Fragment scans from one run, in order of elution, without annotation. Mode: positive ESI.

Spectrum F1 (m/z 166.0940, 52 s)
# Abundant
120.086; 103.060
# Less abundant
121.089; 105.050; 93.075; 91.060; 79.060
# Low abundance
119.077; 107.055; 104.063; 95.055; 77.045

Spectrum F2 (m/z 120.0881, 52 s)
# Abundant
105.050; 103.060; 91.060; 77.045
# Less abundant
120.085; 118.071; 104.063; 102.051; 95.054
# Low abundance
106.050; 96.058; 93.077; 93.057; 92.063

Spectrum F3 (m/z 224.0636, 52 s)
# Abundant
162.060
# Less abundant
164.039; 163.062; 144.050; 134.064; 116.054
# Low abundance
120.086; 117.060; 107.054; 106.071

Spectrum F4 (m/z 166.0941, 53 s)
# Abundant
120.086; 103.060
# Less abundant
121.089; 105.050; 104.063; 93.076; 91.060
# Low abundance
119.078; 107.055; 95.055; 79.060; 77.045

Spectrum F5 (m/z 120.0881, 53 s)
# Abundant
105.050; 103.059; 95.055; 91.060; 77.045
# Less abundant
120.085; 118.070; 106.053; 104.062; 102.052; 92.062
# Low abundance
117.060; 93.071

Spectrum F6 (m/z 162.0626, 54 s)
# Abundant
162.060; 144.053; 134.065; 120.085; 116.054; 106.070; 105.051; 103.060; 89.044
# Less abundant
160.079; 133.058; 132.085; 132.051; 117.062; 117.039; 115.059; 108.051; 107.054; 104.057; 95.053; 91.059; 79.059

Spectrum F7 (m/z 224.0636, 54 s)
# Abundant
162.060
# Less abundant
164.038; 163.063; 144.050; 134.065; 116.054
# Low abundance
130.090; 120.085; 117.060; 107.053; 106.071

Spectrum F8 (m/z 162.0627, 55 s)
# Abundant
162.060; 144.053; 134.065; 120.086; 117.062; 116.054; 107.053; 105.050; 103.059; 89.044
# Less abundant
160.082; 135.067; 133.059; 115.058; 106.070; 104.051; 95.055; 93.077; 91.060; 90.049; 79.059; 77.044

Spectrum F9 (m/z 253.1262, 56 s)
# Abundant
165.060; 137.051; 136.080
# Less abundant
182.086; 175.124; 163.054; 147.049; 138.053; 133.059; 129.108; 123.049; 120.086; 119.054; 110.077; 91.060; 86.103; 84.087
# Low abundance
162.063; 130.093; 118.069; 103.059; 84.049

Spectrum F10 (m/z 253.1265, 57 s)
# Abundant
137.051; 136.080
# Less abundant
182.086; 165.060; 162.061; 161.072; 123.047; 120.085; 119.055; 110.076
# Low abundance
176.073; 175.122; 163.055; 149.076; 147.049; 134.066; 130.092; 117.060; 107.054; 86.101; 84.087; 84.049

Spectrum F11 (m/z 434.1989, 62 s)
# Abundant
392.181; 201.072; 169.101; 166.092; 127.092; 120.086
# Less abundant
416.184; 374.168; 323.163; 306.136; 272.143; 257.202; 240.177; 235.059; 159.116; 153.045; 152.061; 151.091; 147.117; 137.048; 129.107; 110.072

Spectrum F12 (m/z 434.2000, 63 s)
# Abundant
392.185; 201.074; 169.101; 166.091; 127.089; 120.086
# Less abundant
416.183; 374.168; 323.159; 306.137; 289.173; 272.139; 267.183; 257.201; 217.088; 189.092; 170.105; 159.060; 153.046; 152.061; 147.116; 112.116

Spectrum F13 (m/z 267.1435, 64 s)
# Abundant
152.062; 120.085
# Less abundant
166.091; 153.063; 153.045; 135.035; 121.090; 103.061
# Low abundance
175.122; 167.094; 149.011; 137.112; 123.048; 110.077; 110.039; 84.087

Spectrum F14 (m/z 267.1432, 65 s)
# Abundant
152.061; 120.086
# Less abundant
166.089; 110.076; 103.058
# Low abundance
176.085; 175.125; 158.097; 153.058; 136.079; 135.037; 129.106; 123.050; 121.089; 116.074; 110.039; 107.052; 104.063; 100.079; 84.086; 84.051

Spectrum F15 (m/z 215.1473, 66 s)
# Abundant
116.075; 72.088; 70.072
# Less abundant
130.091; 117.077; 110.076; 102.975; 94.069; 91.062; 86.102; 84.966; 84.086

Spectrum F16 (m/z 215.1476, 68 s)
# Abundant
116.075; 72.087; 70.071
# Less abundant
125.077; 110.076; 84.965; 84.086
# Low abundance
117.081

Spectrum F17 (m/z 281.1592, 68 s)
# Abundant
120.086
# Less abundant
247.011; 235.185; 201.131; 165.059; 162.094; 158.063; 151.128; 150.976; 146.062; 136.081; 130.069; 129.108; 121.090; 119.053; 110.077; 103.059; 102.062; 84.087; 84.051; 72.089; 70.071

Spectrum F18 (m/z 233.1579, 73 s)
# Abundant
132.107; 86.103; 74.066
# Less abundant
187.146; 169.139; 146.063; 143.122; 142.127; 136.081; 120.085; 110.076; 84.087; 69.075
# Low abundance
215.148; 158.096; 118.093; 118.071; 91.060

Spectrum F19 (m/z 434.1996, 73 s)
# Abundant
392.183; 201.075; 169.101
# Less abundant
417.174; 416.186; 406.201; 393.184; 374.170; 323.159; 306.132; 304.121; 289.178; 272.144; 257.201; 240.173; 235.062; 202.077; 183.118; 170.105; 159.065; 150.011; 127.091

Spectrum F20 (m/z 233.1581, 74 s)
# Abundant
132.107; 86.102; 74.066
# Less abundant
187.147; 169.138; 142.125; 136.080; 132.017; 120.087; 119.055; 116.075; 113.075; 110.076; 84.051
# Low abundance
130.091; 70.073

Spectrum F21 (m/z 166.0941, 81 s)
# Abundant
120.086; 103.060
# Less abundant
117.062; 105.051; 104.062; 95.055; 93.076; 91.060; 84.965; 79.058

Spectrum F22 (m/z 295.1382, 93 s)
# Abundant
120.086
# Less abundant
293.155; 222.011; 206.121; 162.057; 152.066; 149.064; 130.091; 129.107; 110.075; 103.059; 86.103; 84.087; 84.050

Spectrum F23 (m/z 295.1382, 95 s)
# Abundant
120.086
# Less abundant
130.091; 121.089; 103.060; 84.085
# Low abundance
218.152; 206.126; 205.006; 147.116; 146.064

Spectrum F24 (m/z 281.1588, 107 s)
# Abundant
136.080
# Less abundant
281.155; 182.088; 165.060; 147.049; 123.048; 119.054; 116.076; 91.060; 84.086; 72.087; 70.072
# Low abundance
263.907; 141.108; 137.089; 137.052; 134.068; 130.093; 123.084; 120.084; 110.076; 86.102

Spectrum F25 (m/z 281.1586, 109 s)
# Abundant
136.080
# Less abundant
182.088; 165.060; 147.049; 137.085; 123.048; 119.054; 118.070; 116.076; 91.060; 84.087; 72.087; 70.072
# Low abundance
281.158; 235.152; 150.082; 134.067; 130.090; 123.084; 120.085; 110.075; 86.103

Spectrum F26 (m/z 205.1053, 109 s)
# Abundant
146.064; 144.085; 143.077; 118.071
# Less abundant
188.075; 170.064; 159.095; 142.069; 133.089; 132.085; 130.070; 119.072; 117.062; 115.059; 91.059
# Low abundance
162.064; 155.062; 128.054; 116.063; 105.075

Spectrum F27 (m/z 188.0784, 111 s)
# Abundant
146.065; 144.084; 143.078; 118.070; 115.059
# Less abundant
170.064; 155.065; 142.071; 136.961; 130.094; 119.069; 117.065; 116.069; 91.059; 86.101; 84.087
# Low abundance
147.118; 145.072; 130.070; 128.057; 121.971; 116.053

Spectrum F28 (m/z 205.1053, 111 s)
# Abundant
146.064; 144.084; 143.078; 118.070
# Less abundant
188.075; 170.064; 159.096; 155.065; 147.069; 145.089; 142.069; 132.085; 130.069; 119.073; 117.063; 115.060; 91.060
# Low abundance
162.060; 160.085; 144.048; 133.092

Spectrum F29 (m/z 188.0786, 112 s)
# Abundant
146.065; 143.078; 118.070; 115.059
# Less abundant
170.062; 155.063; 144.085; 142.070; 117.063; 116.065; 91.060; 86.101; 84.086
# Low abundance
147.069; 145.090; 144.048; 130.090; 128.067; 127.059; 119.073; 103.060; 90.053

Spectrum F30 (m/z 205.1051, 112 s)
# Abundant
146.065; 144.085; 143.077; 132.086; 118.070
# Less abundant
188.075; 170.064; 160.081; 159.097; 155.065; 147.068; 142.070; 130.071; 119.074; 117.063; 115.059; 91.060
# Low abundance
145.089; 145.072; 144.049; 133.089; 131.076

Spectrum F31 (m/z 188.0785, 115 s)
# Abundant
146.065; 144.085; 143.077; 118.070; 115.059
# Less abundant
170.064; 155.065; 142.070; 119.073; 117.062; 116.065; 91.060; 84.086
# Low abundance
147.067; 130.092; 130.070; 128.057; 86.101

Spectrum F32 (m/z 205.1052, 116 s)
# Abundant
146.065; 144.085; 143.077; 132.086; 118.070
# Less abundant
188.074; 170.065; 159.096; 147.068; 142.070; 130.070; 119.073; 117.064; 115.060; 91.060
# Low abundance
160.081; 155.065; 145.087; 133.088; 116.064

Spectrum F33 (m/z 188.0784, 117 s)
# Abundant
146.065; 144.084; 143.077; 142.070; 118.070; 115.059
# Less abundant
170.064; 155.064; 119.073; 117.064; 116.065; 91.060; 84.088
# Low abundance
160.082; 141.062; 130.091; 86.102

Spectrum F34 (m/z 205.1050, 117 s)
# Abundant
146.065; 144.085; 143.077; 132.085; 118.070
# Less abundant
188.075; 170.064; 159.096; 147.067; 142.070; 130.070; 119.074; 117.063; 115.059; 91.060
# Low abundance
160.081; 155.066; 145.088; 131.075

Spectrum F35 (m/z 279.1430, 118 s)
# Abundant
136.081
# Less abundant
235.151; 137.082; 134.066; 120.085; 119.054; 116.073; 91.063
# Low abundance
130.092; 129.105; 100.080; 70.071

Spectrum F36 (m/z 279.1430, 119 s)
# Abundant
136.081
# Less abundant
137.083; 134.064; 119.054; 116.076; 91.061
# Low abundance
203.943; 175.129; 147.051; 118.091; 114.064; 110.076; 86.100; 72.087; 70.071

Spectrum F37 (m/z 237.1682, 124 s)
# Abundant
120.086; 107.055
# Less abundant
220.138; 201.930; 166.091; 149.062; 131.054; 121.069; 103.060; 84.086; 72.086; 69.077
# Low abundance
132.091; 121.091

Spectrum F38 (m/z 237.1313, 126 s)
# Abundant
120.086; 107.054
# Less abundant
220.137; 169.935; 166.091; 149.063; 121.070; 103.062; 84.088; 72.087
# Low abundance
234.955; 183.918; 168.930; 167.917; 137.064; 131.055; 121.088; 110.077; 108.061; 105.050; 86.103

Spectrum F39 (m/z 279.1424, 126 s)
# Abundant
136.080
# Less abundant
137.085; 123.083; 120.085; 119.053; 118.092; 116.075; 100.081; 91.061; 70.073
# Low abundance
203.943; 129.107; 114.061; 107.056; 86.104; 84.048

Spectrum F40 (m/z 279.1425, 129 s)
# Abundant
136.080; 116.076
# Less abundant
137.084; 120.087; 119.054; 118.090; 100.081; 91.059; 84.086; 70.071
# Low abundance
235.183; 200.072; 175.095; 146.065; 123.086; 117.078; 110.076; 92.065; 72.087

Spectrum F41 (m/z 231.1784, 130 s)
# Abundant
86.102
# Less abundant
142.068; 116.074; 110.077; 84.086; 84.050; 72.087; 69.076
# Low abundance
159.094; 87.106; 86.079; 70.068

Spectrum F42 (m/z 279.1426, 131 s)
# Abundant
136.081; 116.075
# Less abundant
137.083; 120.087; 119.054; 118.092; 100.081; 91.060; 70.073
# Low abundance
231.023; 203.939; 156.085; 147.117; 147.051; 123.086; 120.059; 110.077

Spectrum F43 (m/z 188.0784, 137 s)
# Abundant
143.077; 118.070; 115.059
# Less abundant
170.064; 155.065; 146.064; 144.085; 142.070; 117.064; 116.064; 91.060; 84.086
# Low abundance
147.068; 141.061; 130.092; 128.055; 119.073; 86.103

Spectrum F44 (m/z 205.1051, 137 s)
# Abundant
146.065; 144.085; 143.077; 118.070
# Less abundant
188.075; 170.064; 159.096; 155.065; 147.068; 142.070; 132.086; 130.070; 119.073; 117.063; 115.059; 91.059
# Low abundance
160.082; 145.087; 131.075; 116.063

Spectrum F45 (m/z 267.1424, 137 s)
# Abundant
120.086
# Less abundant
188.077; 166.090; 146.065; 131.052; 121.088; 110.077; 103.061; 84.048; 74.066
# Low abundance
147.000; 131.980; 119.066

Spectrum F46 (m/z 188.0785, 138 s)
# Abundant
146.065; 144.085; 143.077; 118.070; 115.059
# Less abundant
170.064; 155.066; 142.070; 119.073; 117.063; 116.065; 91.060; 84.086
# Low abundance
188.076; 145.087

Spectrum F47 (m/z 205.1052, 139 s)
# Abundant
146.065; 144.085; 143.077; 132.085; 118.070
# Less abundant
188.075; 170.064; 159.096; 155.064; 147.068; 142.070; 130.070; 119.073; 117.063; 115.059; 91.060
# Low abundance
160.081; 145.088; 133.088; 131.076; 116.063

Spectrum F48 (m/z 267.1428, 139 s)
# Abundant
120.086
# Less abundant
188.073; 166.090; 146.064; 121.087; 110.078; 91.060; 74.066
# Low abundance
159.097; 158.104; 149.065; 131.057; 130.091; 129.109; 107.054

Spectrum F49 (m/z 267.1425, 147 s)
# Abundant
120.085
# Less abundant
166.091; 149.065; 136.082; 130.072; 110.076; 103.059; 84.087; 74.066
# Low abundance
221.129; 186.097; 177.108; 176.111; 167.095; 158.098; 156.082; 131.054; 121.090; 107.055; 91.060; 86.103; 84.050

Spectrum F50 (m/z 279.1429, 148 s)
# Abundant
136.080
# Less abundant
120.086; 119.054; 116.076; 91.060; 70.072
# Low abundance
137.084; 123.084; 118.071

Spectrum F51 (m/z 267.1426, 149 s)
# Abundant
120.086
# Less abundant
166.091; 156.082; 149.067; 137.066; 121.089; 110.077; 74.067
# Low abundance
239.025; 221.134; 221.015; 176.112; 167.092; 158.104; 146.065; 136.080; 131.055; 129.108; 103.058; 86.102; 84.086; 70.073

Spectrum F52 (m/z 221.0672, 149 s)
# Abundant
186.094; 185.085; 108.073
# Less abundant
221.064; 170.075; 160.094; 107.066
# Low abundance
205.135; 187.100; 169.067; 168.060; 159.083; 156.083; 134.092; 120.084; 115.048; 110.075; 105.051; 84.086; 81.065; 80.055; 79.034

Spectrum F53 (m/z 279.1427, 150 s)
# Abundant
136.080
# Less abundant
137.084; 119.054; 116.076; 91.060; 70.071
# Low abundance
147.050; 120.086

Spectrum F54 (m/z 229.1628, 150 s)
# Abundant
116.076; 86.102; 70.072
# Less abundant
110.077; 84.086; 69.077
# Low abundance
185.030; 163.086; 156.078; 130.073; 129.107; 118.948; 117.079; 72.086; 71.073

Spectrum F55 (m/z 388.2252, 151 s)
# Abundant
370.212; 243.139; 242.155; 240.101; 239.119; 212.106; 211.123; 197.133; 195.081; 132.108; 129.071; 128.086; 86.102; 84.050
# Less abundant
353.183; 257.127; 167.086; 147.119; 146.098; 129.108; 110.076; 83.067

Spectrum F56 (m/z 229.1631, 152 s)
# Abundant
116.076; 86.102; 70.071
# Less abundant
110.078; 84.086; 69.077
# Low abundance
175.124; 158.093; 130.091; 120.087; 117.078; 72.087; 71.074

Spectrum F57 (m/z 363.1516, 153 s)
# Abundant
304.096; 278.118; 260.107
# Less abundant
305.100; 279.120; 232.111; 205.103; 178.139; 150.062; 120.086; 110.076; 86.102; 86.041
# Low abundance
306.101; 276.102; 233.092; 223.158; 176.075; 144.084; 140.074; 130.091; 84.048

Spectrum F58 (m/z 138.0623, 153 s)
# Abundant
138.059; 78.040
# Less abundant
124.045; 108.049; 96.049; 79.048
# Low abundance
95.044

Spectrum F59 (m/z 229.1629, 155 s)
# Abundant
116.076; 86.102; 70.072
# Less abundant
117.079; 69.076
# Low abundance
110.076; 87.105; 84.087

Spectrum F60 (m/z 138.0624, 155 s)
# Abundant
138.060
# Less abundant
124.045; 108.049; 96.049; 79.047; 78.040
# Low abundance
136.044; 111.035; 109.056; 95.041; 92.054; 91.064; 80.054

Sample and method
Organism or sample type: Mus musculus
Instrument: impact
Material: feces
Infection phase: post
Health: Chagas disease (infected)
Time: day 3 post-infection
Method: LC-MS C18 positive ESI, maXis Impact
Latitude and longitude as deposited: 32.84 N, 117.26 W
Treatment: Trypanosoma cruzi infection (CL+Luc)
Extract: 50% methanol
Keywords: Chagas, fecal, Trypanosoma cruzi
